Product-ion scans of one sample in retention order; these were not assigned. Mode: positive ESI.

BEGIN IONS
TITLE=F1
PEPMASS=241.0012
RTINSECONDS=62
162.971 100
180.982 25
163.975 15
135.940 8
133.085 7
182.981 7
178.959 6
134.974 6
151.999 6
130.963 5
176.971 5
195.137 5
164.965 4
END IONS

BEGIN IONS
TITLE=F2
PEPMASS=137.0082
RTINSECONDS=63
97.993 100
106.999 42
116.003 27
105.989 5
117.005 4
100.005 4
90.983 4
102.986 4
116.912 4
107.123 3
99.989 3
110.008 3
120.995 3
107.996 3
END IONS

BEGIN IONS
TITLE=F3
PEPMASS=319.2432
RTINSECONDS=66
162.971 100
240.985 52
180.982 16
242.980 10
164.971 9
163.977 5
241.987 5
182.982 4
238.929 4
152.011 4
116.963 4
165.923 4
222.964 4
317.127 4
END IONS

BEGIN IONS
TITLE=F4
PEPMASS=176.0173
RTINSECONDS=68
97.993 100
137.000 54
146.005 46
106.998 42
116.004 29
101.002 20
147.007 13
100.075 7
98.991 5
145.974 4
148.004 4
137.998 4
117.006 4
150.948 4
END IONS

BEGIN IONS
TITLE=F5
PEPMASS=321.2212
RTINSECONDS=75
162.972 100
240.985 82
180.982 25
319.221 14
241.987 11
242.980 10
164.969 7
163.975 6
258.996 6
182.981 4
243.983 4
166.966 4
158.962 3
145.941 3
END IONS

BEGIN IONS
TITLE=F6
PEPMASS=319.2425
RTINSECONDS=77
162.972 100
240.986 42
180.981 19
241.986 15
242.981 9
164.969 9
182.974 6
160.994 6
86.075 6
317.205 5
317.141 5
147.946 5
184.854 5
223.163 5
END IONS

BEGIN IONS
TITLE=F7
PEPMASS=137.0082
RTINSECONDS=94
97.993 100
106.999 55
116.004 49
125.010 16
107.996 15
117.009 14
90.982 13
98.988 13
121.036 9
123.995 9
99.988 7
105.983 7
112.092 7
117.998 7
END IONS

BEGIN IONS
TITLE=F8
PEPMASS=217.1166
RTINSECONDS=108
136.999 100
146.004 40
106.998 33
176.007 22
97.992 19
178.943 17
177.005 16
138.995 12
137.998 11
134.955 10
116.003 9
176.948 8
140.011 7
168.990 7
END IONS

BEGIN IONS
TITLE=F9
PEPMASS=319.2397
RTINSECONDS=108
162.971 100
240.984 58
180.982 25
163.968 10
140.961 9
242.979 8
243.986 8
211.965 8
164.973 8
243.091 8
182.900 8
209.976 7
161.958 7
241.984 7
END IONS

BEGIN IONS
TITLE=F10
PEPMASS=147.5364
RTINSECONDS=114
97.993 100
114.984 52
105.979 43
132.003 39
106.998 37
137.000 29
146.004 24
134.916 20
123.988 16
98.992 10
118.005 10
106.978 9
115.979 9
124.987 9
END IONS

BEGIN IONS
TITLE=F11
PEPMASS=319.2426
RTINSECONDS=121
240.987 100
162.972 85
180.983 17
242.982 14
164.965 8
258.997 7
160.136 5
199.219 4
109.060 4
204.009 3
183.976 3
210.972 3
214.858 3
256.917 3
END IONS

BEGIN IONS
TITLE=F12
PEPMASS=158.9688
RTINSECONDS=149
97.993 100
106.997 63
146.005 49
116.003 31
116.975 22
136.999 18
108.000 15
147.003 15
116.999 13
97.969 12
98.992 11
137.998 10
118.003 10
125.010 7
END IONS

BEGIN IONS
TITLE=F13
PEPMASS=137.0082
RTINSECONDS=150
97.992 100
116.004 47
106.998 40
106.024 8
130.010 7
105.991 7
98.989 7
97.931 6
117.930 6
120.977 6
135.048 6
117.000 6
105.977 6
106.960 6
END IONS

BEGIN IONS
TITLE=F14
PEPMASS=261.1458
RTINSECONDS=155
162.973 100
178.949 64
180.945 59
134.958 47
259.078 47
199.971 44
244.931 44
243.044 41
109.966 41
130.084 39
144.993 37
164.965 37
158.950 36
222.050 36
END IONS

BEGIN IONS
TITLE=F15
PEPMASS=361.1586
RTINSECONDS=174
248.085 100
285.080 84
315.092 72
139.056 67
329.109 65
319.666 61
301.081 59
254.114 58
289.146 57
274.938 56
348.151 56
186.971 55
315.131 55
248.009 53
END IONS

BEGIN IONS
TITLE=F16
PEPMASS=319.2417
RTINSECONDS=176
162.972 100
240.986 68
163.975 19
180.981 16
161.097 12
169.060 11
185.000 10
242.994 10
279.910 10
180.941 10
192.064 10
149.962 9
317.163 9
219.174 9
END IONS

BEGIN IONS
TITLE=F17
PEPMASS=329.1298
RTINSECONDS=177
327.215 100
260.927 88
265.960 84
219.194 83
249.941 73
298.132 73
244.169 72
258.893 69
161.024 68
222.083 68
251.168 68
251.119 67
101.060 65
285.997 65
END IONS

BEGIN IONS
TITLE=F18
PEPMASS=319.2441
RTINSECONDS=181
162.972 100
240.985 84
180.982 16
164.970 12
317.209 12
238.078 8
191.020 8
165.974 8
253.116 8
95.083 8
224.033 8
185.003 7
301.202 7
251.132 7
END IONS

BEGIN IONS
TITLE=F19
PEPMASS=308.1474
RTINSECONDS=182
261.086 100
194.079 25
233.093 22
138.052 16
205.095 16
262.089 16
148.035 16
159.054 10
224.205 10
191.078 10
164.072 10
136.078 9
261.030 9
170.967 9
END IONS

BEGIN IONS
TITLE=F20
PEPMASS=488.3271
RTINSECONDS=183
413.263 100
470.289 59
411.080 48
423.095 47
329.932 46
383.096 45
397.229 44
406.220 42
279.228 41
170.151 41
354.152 41
405.126 39
425.982 39
472.258 39
END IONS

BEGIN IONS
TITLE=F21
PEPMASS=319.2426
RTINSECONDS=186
162.973 100
240.985 52
180.984 25
164.968 11
242.980 10
258.992 8
279.042 8
167.086 7
179.141 7
303.160 7
84.976 6
137.059 6
317.215 6
191.147 6
END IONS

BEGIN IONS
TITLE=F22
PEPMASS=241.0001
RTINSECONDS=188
162.973 100
180.980 18
164.969 12
221.952 10
116.970 9
140.141 8
105.069 7
77.100 7
125.001 7
163.974 7
167.071 7
186.925 7
64.992 6
195.133 6
END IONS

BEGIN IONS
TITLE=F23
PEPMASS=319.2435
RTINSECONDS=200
162.972 100
240.985 52
180.981 33
317.106 14
298.153 11
163.978 10
317.132 10
242.013 9
164.969 9
171.877 9
240.109 9
134.970 8
188.118 8
145.065 8
END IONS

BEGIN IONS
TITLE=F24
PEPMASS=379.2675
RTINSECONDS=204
377.224 100
342.176 63
294.063 47
300.035 43
333.873 43
166.965 41
297.078 41
299.997 40
265.214 39
268.165 39
336.000 39
104.867 39
260.069 39
298.005 39
END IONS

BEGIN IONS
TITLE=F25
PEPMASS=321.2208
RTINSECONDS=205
162.972 100
240.986 68
180.982 16
321.224 14
241.990 11
242.981 11
319.259 11
247.214 8
252.031 8
165.956 7
275.191 7
319.220 7
319.136 7
118.959 6
END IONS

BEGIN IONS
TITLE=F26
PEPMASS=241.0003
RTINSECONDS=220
162.971 100
164.969 15
134.975 13
180.979 13
105.032 8
160.116 8
181.125 8
132.049 7
182.978 7
107.098 7
178.941 7
171.968 7
239.129 7
169.016 6
END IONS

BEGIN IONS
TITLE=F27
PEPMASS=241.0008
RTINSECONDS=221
162.971 100
180.982 32
179.965 17
163.971 13
90.950 8
223.095 8
105.069 8
187.145 8
129.050 7
144.100 7
116.963 6
134.978 6
171.019 6
239.089 6
END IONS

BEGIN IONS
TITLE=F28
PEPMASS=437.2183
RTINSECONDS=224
282.903 100
211.864 57
432.991 56
207.125 52
325.231 49
375.183 49
434.280 47
433.956 46
308.891 45
224.125 44
300.911 43
301.168 42
362.846 42
185.039 41
END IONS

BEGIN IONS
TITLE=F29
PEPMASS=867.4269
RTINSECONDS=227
453.167 100
454.170 50
455.169 13
437.199 13
599.889 10
572.749 8
799.835 7
740.648 7
456.170 7
740.215 7
394.022 6
762.709 6
167.947 6
234.998 6
END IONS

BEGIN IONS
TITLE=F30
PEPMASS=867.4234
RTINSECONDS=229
453.166 100
454.167 26
455.170 11
456.182 8
384.824 6
759.634 5
392.022 5
702.964 5
458.268 5
594.694 5
818.979 5
290.152 4
765.262 4
561.313 4
END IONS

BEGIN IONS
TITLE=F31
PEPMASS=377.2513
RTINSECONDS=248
375.213 100
375.246 89
203.063 41
344.932 39
240.979 38
162.975 36
375.160 35
189.015 34
261.947 34
158.972 33
253.899 33
338.804 33
223.128 32
295.075 32
END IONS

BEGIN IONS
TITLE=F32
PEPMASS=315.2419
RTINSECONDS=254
240.987 100
235.124 75
162.972 67
149.054 64
294.228 56
313.208 52
237.921 46
239.160 46
267.166 44
109.062 42
147.121 42
271.064 41
223.069 40
236.958 40
END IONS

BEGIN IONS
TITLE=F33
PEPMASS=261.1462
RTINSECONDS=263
259.126 100
132.984 73
159.015 71
75.053 69
180.989 67
187.026 67
175.159 58
259.080 56
258.276 55
241.180 53
222.053 52
166.950 48
214.016 46
259.281 46
END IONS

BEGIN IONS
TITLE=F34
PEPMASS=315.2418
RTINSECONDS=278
313.210 100
240.985 67
187.055 59
219.003 58
276.177 57
224.131 54
246.182 54
294.688 53
299.199 51
238.994 49
296.185 49
143.141 48
162.977 48
221.004 48
END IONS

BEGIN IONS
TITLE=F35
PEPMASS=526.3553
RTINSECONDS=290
253.173 100
420.847 100
165.920 96
368.914 96
319.225 94
440.247 90
449.044 86
289.146 84
298.132 84
313.117 84
406.911 82
223.122 80
383.143 80
214.919 78
END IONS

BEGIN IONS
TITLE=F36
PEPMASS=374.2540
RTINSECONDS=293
164.105 100
346.236 50
165.107 16
347.237 10
298.882 7
149.078 7
325.131 6
259.120 5
309.038 5
140.914 5
249.891 5
284.918 5
331.710 5
127.113 5
END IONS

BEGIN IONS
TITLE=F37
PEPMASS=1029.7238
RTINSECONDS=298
526.322 100
527.329 46
528.327 10
677.991 8
859.887 7
526.257 7
956.535 7
477.928 7
906.642 7
823.928 7
302.190 6
756.175 6
886.155 6
940.671 6
END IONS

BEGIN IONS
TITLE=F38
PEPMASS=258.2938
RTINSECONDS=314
179.964 100
256.297 86
205.088 64
180.058 61
198.960 56
180.962 50
238.050 50
174.159 49
120.999 48
147.114 48
189.160 47
208.180 47
219.088 47
240.118 47
END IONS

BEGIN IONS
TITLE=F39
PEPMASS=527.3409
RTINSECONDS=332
414.224 100
186.086 36
415.222 34
223.131 26
396.201 24
469.377 19
413.306 17
397.224 17
389.908 16
460.797 15
525.284 14
446.386 14
292.077 13
462.178 13
END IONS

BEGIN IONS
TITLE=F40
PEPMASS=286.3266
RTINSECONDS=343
220.930 100
155.002 83
266.034 83
147.029 80
198.923 80
197.019 79
240.976 79
227.925 76
246.911 75
107.086 70
143.077 70
284.294 70
135.078 69
145.004 69
END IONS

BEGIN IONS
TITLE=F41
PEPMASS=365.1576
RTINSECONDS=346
363.249 100
286.315 20
337.158 20
226.954 19
175.088 19
362.694 18
165.131 18
232.005 18
167.014 17
185.935 17
331.060 16
221.131 16
289.112 16
159.010 16
END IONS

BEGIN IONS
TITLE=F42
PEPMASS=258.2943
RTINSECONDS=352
256.299 100
179.962 97
181.957 72
197.968 71
207.174 67
162.952 57
144.981 48
165.168 48
236.980 44
163.125 43
214.919 43
237.029 43
181.083 42
205.102 42
END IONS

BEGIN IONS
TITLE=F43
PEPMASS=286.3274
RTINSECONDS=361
284.296 100
268.301 99
190.116 77
205.121 73
219.206 68
159.110 64
125.092 63
162.969 62
176.100 62
208.091 60
207.093 59
269.094 59
243.919 58
179.138 56
END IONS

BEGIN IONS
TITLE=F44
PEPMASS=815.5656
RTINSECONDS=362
226.946 100
697.459 86
803.095 73
722.826 70
799.951 70
443.828 64
562.817 64
711.272 63
778.425 62
775.036 60
287.155 58
740.262 58
132.982 56
471.695 56
END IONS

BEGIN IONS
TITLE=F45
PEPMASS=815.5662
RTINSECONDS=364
226.956 100
577.014 65
692.815 65
739.164 64
347.186 63
636.328 63
721.794 63
746.720 60
710.089 58
720.746 57
219.209 56
260.875 53
546.938 51
663.728 51
END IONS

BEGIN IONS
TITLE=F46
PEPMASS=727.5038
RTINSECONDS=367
419.178 100
660.747 83
335.125 81
227.958 80
236.073 78
302.966 76
417.249 76
704.785 76
288.926 72
472.803 72
709.565 69
576.441 65
584.752 65
END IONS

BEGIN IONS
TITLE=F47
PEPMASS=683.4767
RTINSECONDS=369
407.107 100
301.149 98
498.099 95
218.920 90
164.041 83
359.170 78
623.436 78
681.489 78
597.342 77
655.667 77
467.749 75
487.961 70
335.125 68
203.015 67
END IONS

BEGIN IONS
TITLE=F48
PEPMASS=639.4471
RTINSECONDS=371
361.231 100
282.858 88
637.564 88
175.964 78
402.913 74
214.919 71
567.469 71
486.883 70
535.369 67
637.378 67
597.775 66
156.030 63
612.527 63
127.043 62
END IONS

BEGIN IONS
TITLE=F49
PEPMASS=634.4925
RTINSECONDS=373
353.302 100
593.321 98
424.886 91
430.905 86
515.384 86
350.890 84
521.185 84
617.417 84
371.157 80
379.017 80
217.069 79
265.159 79
375.198 79
455.753 79
END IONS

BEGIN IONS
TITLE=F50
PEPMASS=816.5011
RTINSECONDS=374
713.423 100
202.086 95
390.199 92
369.204 53
686.711 51
714.417 50
759.428 47
215.991 45
732.702 45
720.384 42
751.881 42
610.307 40
503.770 39
655.363 39
END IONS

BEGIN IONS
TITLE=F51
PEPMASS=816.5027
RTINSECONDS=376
390.200 100
713.426 99
722.379 90
301.147 77
679.341 77
226.949 68
760.456 64
363.259 59
753.918 59
508.257 55
243.094 54
686.487 54
674.722 53
220.934 52
END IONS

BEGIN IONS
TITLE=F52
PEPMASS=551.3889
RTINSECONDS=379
226.950 100
465.242 71
549.349 58
241.109 51
548.477 51
155.062 49
449.335 49
383.100 48
141.165 47
465.282 47
472.142 47
158.965 46
317.216 46
394.845 46
END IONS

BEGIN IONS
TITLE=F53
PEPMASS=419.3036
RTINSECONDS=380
416.710 100
417.212 40
350.889 32
417.708 30
169.104 25
191.183 24
298.287 23
342.935 23
180.997 23
322.166 23
323.170 23
365.701 22
401.054 22
362.903 21
END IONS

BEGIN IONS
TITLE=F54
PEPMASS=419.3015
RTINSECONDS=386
350.888 100
127.146 61
231.760 58
343.082 58
339.255 57
388.042 56
295.190 52
227.108 51
255.099 51
259.165 51
300.913 51
341.903 48
174.102 47
403.956 47
END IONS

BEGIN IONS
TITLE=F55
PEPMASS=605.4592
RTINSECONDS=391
400.914 100
404.908 86
291.159 75
122.065 74
440.405 73
212.133 70
173.081 68
583.106 66
566.160 64
363.258 60
531.254 60
403.069 58
158.966 57
403.848 57
END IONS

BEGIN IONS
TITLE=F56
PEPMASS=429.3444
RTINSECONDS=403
226.949 100
311.288 33
350.896 26
309.934 24
121.146 22
415.287 22
158.963 21
233.919 21
203.176 20
166.007 20
166.089 20
351.193 18
383.177 18
325.837 17
END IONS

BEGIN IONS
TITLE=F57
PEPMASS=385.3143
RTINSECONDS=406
350.269 100
351.269 85
274.221 37
308.904 37
145.115 36
100.072 34
321.333 34
325.316 34
220.995 34
319.221 31
127.107 30
341.049 30
365.161 30
207.007 30
END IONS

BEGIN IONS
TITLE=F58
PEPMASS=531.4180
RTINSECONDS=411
505.796 100
175.027 87
392.865 76
173.079 74
320.806 74
288.970 72
231.909 70
529.165 70
247.211 68
353.126 67
382.264 67
382.302 65
529.272 59
END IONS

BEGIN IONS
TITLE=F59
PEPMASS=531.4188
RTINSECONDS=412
382.272 100
173.075 79
491.229 69
174.039 64
189.012 60
455.227 58
261.046 56
214.916 53
172.099 52
450.185 52
529.358 52
274.882 51
528.429 49
188.020 47
END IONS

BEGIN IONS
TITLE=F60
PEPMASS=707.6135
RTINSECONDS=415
382.270 100
383.272 33
348.286 33
349.287 6
384.277 4
350.294 3
327.824 2
END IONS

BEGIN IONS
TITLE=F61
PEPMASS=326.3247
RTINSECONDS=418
294.279 100
295.280 19
296.285 3
170.153 2
END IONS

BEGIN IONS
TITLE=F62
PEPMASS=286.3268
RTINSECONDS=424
284.328 100
284.297 20
268.298 14
230.958 12
247.896 11
242.238 11
220.941 11
246.851 10
191.029 9
169.101 9
269.183 9
267.205 9
124.084 9
272.097 9
END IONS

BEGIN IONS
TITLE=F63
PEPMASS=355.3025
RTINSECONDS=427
288.919 100
353.163 68
353.265 56
113.076 50
275.195 48
157.036 44
349.046 44
308.939 42
275.149 41
135.002 40
221.119 39
295.291 39
308.286 39
314.297 39
END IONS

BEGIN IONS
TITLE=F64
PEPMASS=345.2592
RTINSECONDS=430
343.216 100
162.977 72
323.713 60
232.130 59
327.215 58
265.885 52
330.166 51
268.188 49
239.197 48
266.925 48
311.232 48
318.166 48
343.135 48
310.025 47
END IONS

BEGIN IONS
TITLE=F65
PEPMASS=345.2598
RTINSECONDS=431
343.224 100
275.155 82
276.167 78
228.921 75
211.843 72
241.245 72
334.142 72
127.144 69
166.046 67
266.860 67
239.951 66
136.040 64
277.077 63
325.101 63
END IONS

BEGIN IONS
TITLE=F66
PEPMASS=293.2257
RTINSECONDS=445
160.132 100
291.189 58
180.061 51
291.152 51
150.096 49
135.053 47
196.874 43
62.035 42
286.235 41
156.047 40
158.961 38
140.105 37
214.916 37
197.025 36
END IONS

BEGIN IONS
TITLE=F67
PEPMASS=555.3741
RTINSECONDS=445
419.259 100
224.128 67
373.212 64
447.059 64
486.828 60
553.371 60
374.262 59
484.402 56
304.822 55
361.239 52
418.730 52
552.356 52
157.993 51
399.859 51
END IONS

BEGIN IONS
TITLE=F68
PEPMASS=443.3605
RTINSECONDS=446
441.299 100
239.930 74
409.419 73
347.820 69
376.216 64
298.850 59
288.919 58
149.022 56
204.848 56
97.102 55
338.240 55
309.059 54
339.207 53
440.209 53
END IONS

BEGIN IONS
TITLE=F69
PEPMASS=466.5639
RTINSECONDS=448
345.837 100
271.254 98
366.947 96
421.181 96
463.289 92
287.142 90
150.025 88
135.053 87
238.142 87
236.199 85
463.651 85
129.985 81
330.912 79
422.792 79
END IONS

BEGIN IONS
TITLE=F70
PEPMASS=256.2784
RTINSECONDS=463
189.157 100
100.078 76
182.198 59
199.070 56
217.075 56
223.137 56
195.917 55
254.124 55
153.041 54
114.093 53
197.022 53
197.112 53
207.991 53
131.131 52
END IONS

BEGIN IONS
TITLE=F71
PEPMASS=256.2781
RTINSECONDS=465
163.147 100
223.080 71
239.146 67
207.174 65
177.946 60
60.079 58
146.068 57
201.161 57
204.011 57
240.266 57
141.089 56
173.134 56
237.212 56
129.972 55
END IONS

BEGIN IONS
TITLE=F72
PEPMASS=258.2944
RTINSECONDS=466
256.260 100
189.160 16
57.907 11
146.152 10
109.099 10
113.132 10
133.099 9
233.941 9
211.128 9
234.129 9
239.140 8
206.910 8
179.965 8
187.115 8
END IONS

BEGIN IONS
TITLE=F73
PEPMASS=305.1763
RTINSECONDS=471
303.138 100
303.108 88
266.148 57
259.104 53
151.876 52
287.173 50
299.891 48
225.949 47
137.096 46
200.023 46
171.111 45
268.925 45
224.173 44
220.942 43
END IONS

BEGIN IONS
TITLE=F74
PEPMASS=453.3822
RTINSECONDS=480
450.208 100
239.154 98
424.767 95
308.227 91
221.117 85
240.152 82
426.262 82
409.307 80
301.140 78
348.185 78
383.845 78
416.051 76
451.261 76
387.249 73
END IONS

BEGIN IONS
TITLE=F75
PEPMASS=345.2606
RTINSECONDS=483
343.220 100
240.229 69
280.160 62
286.286 62
214.913 59
285.902 57
301.216 57
318.092 56
328.206 56
132.081 55
279.078 54
293.886 52
262.924 51
286.313 51
END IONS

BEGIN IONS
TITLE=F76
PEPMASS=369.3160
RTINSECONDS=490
220.938 100
326.286 65
57.946 63
194.974 62
353.897 58
133.080 56
245.106 56
367.214 56
193.197 55
329.219 53
329.837 52
367.239 52
348.173 51
327.188 49
END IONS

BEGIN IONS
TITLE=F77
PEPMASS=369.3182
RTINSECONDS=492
106.082 100
339.321 61
338.299 59
301.223 50
121.102 44
325.241 43
318.233 41
192.809 40
238.935 40
293.203 40
343.967 39
367.187 39
245.056 38
263.059 38
END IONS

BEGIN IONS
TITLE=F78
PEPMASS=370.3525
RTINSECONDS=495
338.303 100
352.318 69
106.087 61
353.320 44
339.307 27
263.919 18
299.205 16
311.263 15
187.052 15
329.971 15
125.872 15
368.718 15
368.419 13
147.116 13
END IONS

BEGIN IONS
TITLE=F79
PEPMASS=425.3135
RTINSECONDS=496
288.917 100
301.143 58
220.932 45
423.210 34
165.049 29
423.786 29
146.061 28
357.155 28
422.760 27
161.823 26
194.946 26
422.792 26
198.063 26
254.222 26
END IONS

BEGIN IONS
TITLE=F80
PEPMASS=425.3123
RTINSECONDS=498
423.229 100
288.920 96
218.912 72
209.054 70
301.116 67
226.957 66
323.263 62
423.781 62
133.064 61
313.209 59
372.217 58
183.140 57
399.302 57
220.934 56
END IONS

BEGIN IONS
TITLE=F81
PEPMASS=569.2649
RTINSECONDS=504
226.949 100
362.928 69
288.922 61
299.894 44
96.095 43
201.074 36
437.149 36
486.823 36
512.915 36
412.845 35
530.329 35
430.918 34
235.128 34
566.819 34
END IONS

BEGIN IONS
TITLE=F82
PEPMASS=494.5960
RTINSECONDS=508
226.956 100
288.918 85
440.531 41
188.102 36
454.530 34
459.419 34
473.912 34
417.875 33
455.294 33
419.260 32
435.840 32
453.165 32
149.059 31
491.256 29
END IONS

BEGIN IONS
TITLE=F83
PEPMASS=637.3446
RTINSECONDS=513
337.021 100
581.241 92
393.083 68
525.177 48
582.245 23
338.019 18
469.113 18
147.114 16
394.090 13
239.045 13
470.119 11
635.359 10
526.183 9
525.257 9
END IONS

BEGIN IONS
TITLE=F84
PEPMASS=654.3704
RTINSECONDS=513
637.301 100
581.232 67
393.088 54
638.304 54
525.179 33
295.105 31
639.301 30
226.949 29
469.116 24
239.049 22
222.940 21
362.811 21
451.167 21
437.199 20
END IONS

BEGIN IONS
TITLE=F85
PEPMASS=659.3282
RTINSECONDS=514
639.312 100
638.308 96
226.954 77
236.238 64
650.291 56
657.219 56
265.973 54
388.838 54
593.098 52
657.376 51
292.907 49
415.182 49
644.462 49
129.052 46
END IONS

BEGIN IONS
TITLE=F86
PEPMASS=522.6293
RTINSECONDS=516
519.850 100
226.946 64
468.175 60
520.407 55
443.305 52
268.931 51
481.105 51
519.340 51
520.302 50
224.128 49
414.209 48
269.300 47
306.057 46
401.093 45
END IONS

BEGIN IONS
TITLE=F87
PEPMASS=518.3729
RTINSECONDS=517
515.392 100
516.397 79
362.929 74
515.350 74
385.910 58
298.177 47
210.120 46
242.062 44
439.254 43
301.205 42
395.727 41
90.979 38
420.724 36
226.953 36
END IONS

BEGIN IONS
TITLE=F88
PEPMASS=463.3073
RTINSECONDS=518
303.219 100
136.980 91
369.158 76
381.030 73
274.090 69
460.810 65
297.122 64
440.677 64
END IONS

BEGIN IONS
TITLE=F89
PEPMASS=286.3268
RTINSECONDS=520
220.934 100
284.291 78
216.918 59
284.327 58
135.113 37
158.962 37
264.106 35
189.864 33
147.114 31
245.049 31
273.188 31
207.173 30
264.867 30
130.033 29
END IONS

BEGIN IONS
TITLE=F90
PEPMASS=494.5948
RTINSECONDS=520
288.923 100
485.340 40
158.965 37
325.790 35
210.111 30
492.526 30
455.111 30
310.175 29
226.947 28
270.307 28
413.213 28
471.808 27
249.019 27
477.332 27
END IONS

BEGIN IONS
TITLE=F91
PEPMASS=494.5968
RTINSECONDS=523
288.917 100
226.948 62
492.289 29
351.161 25
205.099 23
273.965 22
424.902 22
265.152 20
363.114 20
474.050 20
425.132 19
492.801 19
301.174 19
140.067 19
END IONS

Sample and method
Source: Cyanobacteria
Instrument: maXis
Preparation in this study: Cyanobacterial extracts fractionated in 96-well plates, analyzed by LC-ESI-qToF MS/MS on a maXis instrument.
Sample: method: LC-ESI-qToF MS/MS, maXis
Data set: Cyanobacteria
